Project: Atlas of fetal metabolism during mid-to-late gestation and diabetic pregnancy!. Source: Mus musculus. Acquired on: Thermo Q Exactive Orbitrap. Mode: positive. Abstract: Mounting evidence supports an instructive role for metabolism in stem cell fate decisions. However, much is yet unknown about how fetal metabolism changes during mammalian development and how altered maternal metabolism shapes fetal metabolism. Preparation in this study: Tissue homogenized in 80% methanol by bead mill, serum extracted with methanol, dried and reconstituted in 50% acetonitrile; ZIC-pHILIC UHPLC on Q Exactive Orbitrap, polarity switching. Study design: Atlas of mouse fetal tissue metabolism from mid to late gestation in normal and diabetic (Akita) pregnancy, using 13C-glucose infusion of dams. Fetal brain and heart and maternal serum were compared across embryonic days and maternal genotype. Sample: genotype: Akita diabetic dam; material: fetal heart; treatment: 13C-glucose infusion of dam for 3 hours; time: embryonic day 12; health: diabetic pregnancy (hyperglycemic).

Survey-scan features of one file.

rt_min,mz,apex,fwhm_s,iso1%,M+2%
20.07,290.9094,7.5e3,24,-,-
20.07,186.9179,6.3e3,31,-,-
20.07,371.9783,6.0e3,18,-,-
20.07,216.9243,5.9e3,14,-,-
20.07,378.8713,5.9e3,41,-,-
20.07,276.8852,5.5e3,21,-,-
20.07,101.0712,5.4e3,35,-,-
20.07,151.0864,5.3e3,35,-,-
20.07,181.1220,4.9e3,89,-,-
20.07,175.1075,4.1e3,35,-,-
20.07,189.1229,3.9e3,35,-,-
20.14,212.0122,3.3e4,66,-,-
20.14,154.9901,8.9e3,45,-,-
20.14,334.8732,7.0e3,28,-,-
20.14,184.0730,6.7e3,189,-,-
20.14,314.1785,4.4e3,17,-,-
20.14,180.1016,4.2e3,38,-,-
20.19,124.0408,6.1e3,35,-,-
20.19,147.1126,5.4e3,49,-,-
20.19,213.1842,4.4e3,14,-,-
20.31,212.0586,6.3e4,52,-,-
20.31,212.1265,6.0e4,24,-,-
20.31,234.9174,1.5e4,110,-,-
20.31,212.0779,1.4e4,63,-,-
20.31,250.9327,1.4e4,164,-,-
20.31,292.9074,9.3e3,130,-,-
20.31,133.0970,5.5e3,24,-,-
20.31,172.1694,5.2e3,114,-,-
20.31,236.1123,4.7e3,28,-,-
20.31,258.2421,4.6e3,31,-,-
20.31,160.1079,4.5e3,34,-,-
20.36,168.9458,6.1e4,188,-,-
20.36,184.9611,1.9e4,167,-,-
20.36,129.0658,4.6e3,14,-,-
20.42,124.0409,7.9e3,14,-,-
20.42,112.0759,6.4e3,185,-,-
20.42,298.9209,5.8e3,140,-,-
20.42,143.0483,4.9e3,45,-,-
20.42,353.2062,4.4e3,41,-,-
20.48,296.9173,8.4e3,127,-,-
20.48,328.9096,6.7e3,154,-,-
20.54,164.9298,2.3e4,177,-,-
20.54,514.4817,6.3e3,171,-,-
20.54,118.1005,5.6e3,144,-,-
20.54,213.1321,5.3e3,80,-,-
20.54,80.0251,5.2e3,59,-,-
20.54,338.0451,4.4e3,31,-,-
20.60,140.9713,5.7e4,161,-,-
20.60,219.9825,3.5e4,181,-,-
20.60,284.9197,6.7e3,151,-,-
20.60,161.9986,6.0e3,150,-,-
20.60,252.0247,5.2e3,69,-,-
20.60,137.0807,5.1e3,172,-,-
20.60,92.0710,4.9e3,45,-,-
20.60,145.0857,4.7e3,28,-,-
20.60,213.1106,4.1e3,17,-,-
20.66,128.9535,1.2e5,195,-,-
20.66,142.9479,3.2e4,174,-,-
20.66,206.9433,2.5e4,161,-,-
20.66,228.9505,2.3e4,164,-,-
20.66,268.8928,2.1e4,164,-,-
20.66,484.8943,1.5e4,164,-,-
20.66,224.9409,7.1e3,147,-,-
20.66,188.9413,7.1e3,154,-,-
20.66,82.0142,5.2e3,52,-,-
20.71,180.9638,1.8e4,161,-,-
20.71,274.9355,7.6e3,158,-,-
20.71,214.1797,4.5e3,35,-,-
20.71,151.0864,4.2e3,86,-,-
20.71,118.0820,4.0e3,24,-,-
20.77,280.9109,1.1e4,154,-,-
20.77,118.0500,5.8e3,161,-,-
20.77,175.1076,5.4e3,28,-,-
20.77,147.0762,4.3e3,66,-,-
20.83,212.0734,1.8e4,114,-,-
20.83,406.8867,8.7e3,157,-,-
20.83,239.9318,7.6e3,150,-,-
20.83,102.0132,7.2e3,168,-,-
20.83,197.1532,5.6e3,171,-,-
20.83,412.0245,4.7e3,137,-,-
20.83,178.9561,3.9e3,24,-,-
20.88,212.1292,6.5e4,55,-,-
20.88,120.9723,3.8e4,168,-,-
20.88,218.9482,2.8e4,174,-,-
20.88,100.0396,4.9e3,83,-,-
20.88,180.1016,4.7e3,106,-,-
20.88,272.2578,4.6e3,97,-,-
20.88,137.0248,4.3e3,79,-,-
20.94,162.0703,9.5e3,205,-,-
20.94,281.9449,7.6e3,150,-,-
20.94,187.9447,6.1e3,150,-,-
20.94,284.1961,5.4e3,48,-,-
20.94,274.9589,4.6e3,34,-,-
20.94,213.1231,4.3e3,28,-,-
20.94,83.0609,4.3e3,28,-,-
21.00,262.9380,1.1e4,161,-,-
21.00,165.0703,5.7e3,154,-,-
21.00,212.3416,5.1e3,45,-,-
21.00,84.0449,4.8e3,49,-,-
21.00,169.0970,4.0e3,38,-,-
21.06,179.0103,7.0e3,150,-,-
21.06,116.1072,4.4e3,31,-,-
21.12,240.9428,5.8e3,140,-,-
21.12,236.1122,5.3e3,45,-,-
21.12,164.0496,4.6e3,34,-,-
21.12,257.0617,4.5e3,68,-,-
21.17,198.0008,2.3e4,195,-,-
21.17,264.9331,9.7e3,158,-,-
21.17,260.9114,9.5e3,150,-,-
21.17,144.0428,5.6e3,140,-,-
21.23,212.0615,6.9e4,161,-,-
21.23,212.1264,5.9e4,89,-,-
21.23,321.9117,9.5e3,168,-,-
21.29,306.9279,8.6e3,150,-,-
21.29,216.0478,7.0e3,164,-,-
21.29,206.1022,6.7e3,182,-,-
21.29,240.9184,6.0e3,140,-,-
21.29,372.0324,5.8e3,123,-,-
21.29,201.9725,4.8e3,130,-,-
21.29,275.9410,4.5e3,34,-,-
21.29,416.0221,4.0e3,41,-,-
21.34,180.0026,1.0e4,154,-,-
21.34,300.9095,5.5e3,134,-,-
21.34,368.0231,4.9e3,78,-,-
21.34,353.2060,4.9e3,38,-,-
21.34,266.9220,4.5e3,62,-,-
21.34,129.0658,4.4e3,45,-,-
21.34,161.0499,3.9e3,55,-,-
21.34,178.0990,3.8e3,21,-,-
21.40,143.0394,1.1e5,246,-,-
21.40,122.0063,3.8e4,167,15,-
21.40,212.1771,3.7e4,82,-,-
21.40,212.0810,2.5e4,175,-,-
21.40,212.1145,2.4e4,85,-,-
21.40,212.0705,2.2e4,20,-,-
21.40,178.9685,2.2e4,150,-,-
21.40,166.0642,1.8e4,202,-,-
21.40,167.0466,8.4e3,212,-,-
21.40,223.9539,7.9e3,147,-,-
21.40,297.7017,5.7e3,14,-,-
21.40,121.9731,5.3e3,140,-,-
21.45,294.0554,1.6e4,181,-,-
21.45,340.9149,1.3e4,177,-,-
21.45,233.9672,7.5e3,144,-,-
21.45,343.8940,6.8e3,147,-,-
21.45,359.9208,5.8e3,127,-,-
21.45,143.0483,5.4e3,88,-,-
21.45,153.9575,4.5e3,34,-,-
21.51,214.9389,1.2e4,150,-,-
21.51,200.9505,1.0e4,154,-,-
21.51,145.0857,4.0e3,44,-,-
21.57,215.9732,3.2e4,157,-,-
21.57,199.9957,2.8e4,161,-,-
21.57,174.9469,7.2e3,144,-,-
21.57,154.9900,5.4e3,38,-,-
21.57,172.1096,4.9e3,38,-,-
21.57,216.1955,4.7e3,52,-,-
21.57,189.1229,4.5e3,21,-,-
21.57,128.0818,4.0e3,21,-,-
21.63,198.9616,1.6e4,157,-,-
21.63,217.0067,7.1e3,147,-,-
21.63,384.9045,6.1e3,113,-,-
21.63,176.1279,5.7e3,185,-,-
21.63,238.8978,5.7e3,65,-,-
21.63,191.1276,5.5e3,157,-,-
21.63,337.9394,5.3e3,51,-,-
21.69,164.0666,1.1e5,198,-,-
21.69,123.0404,7.6e4,188,11,-
21.69,195.9826,3.7e4,171,-,-
21.69,124.0968,2.9e4,787,-,-
21.69,332.0528,8.6e3,140,-,-
21.69,213.0639,5.4e3,55,-,-
21.69,276.0535,5.2e3,113,-,-
21.69,72.0814,4.8e3,24,-,-
21.69,103.0869,4.7e3,31,-,-
21.69,288.1950,4.4e3,124,-,-
21.74,139.0177,1.6e5,178,-,-
21.74,197.0166,5.5e4,177,-,-
21.74,174.0007,1.7e4,160,-,-
21.74,260.9971,1.5e4,150,-,-
21.74,196.9666,1.3e4,164,-,-
21.74,362.8970,9.8e3,160,-,-
21.74,274.9056,6.7e3,51,-,-
21.74,180.0864,6.0e3,158,-,-
21.74,244.9400,5.6e3,134,-,-
21.74,126.0774,5.2e3,41,-,-
21.74,352.0459,5.2e3,126,-,-
21.80,247.9824,1.6e4,150,-,-
21.80,162.0451,1.1e4,212,-,-
21.80,304.9864,7.9e3,147,-,-
21.80,191.1102,7.5e3,209,-,-
21.80,308.8847,5.3e3,34,-,-
21.80,196.1257,4.7e3,17,-,-
21.80,201.9933,4.5e3,57,-,-
21.80,388.1955,4.1e3,48,-,-
21.80,100.9793,3.8e3,24,-,-
21.86,142.0054,4.0e4,164,-,-
21.86,244.2265,4.5e3,27,-,-
21.86,171.0880,4.4e3,27,-,-
21.91,434.3333,6.6e3,202,-,-
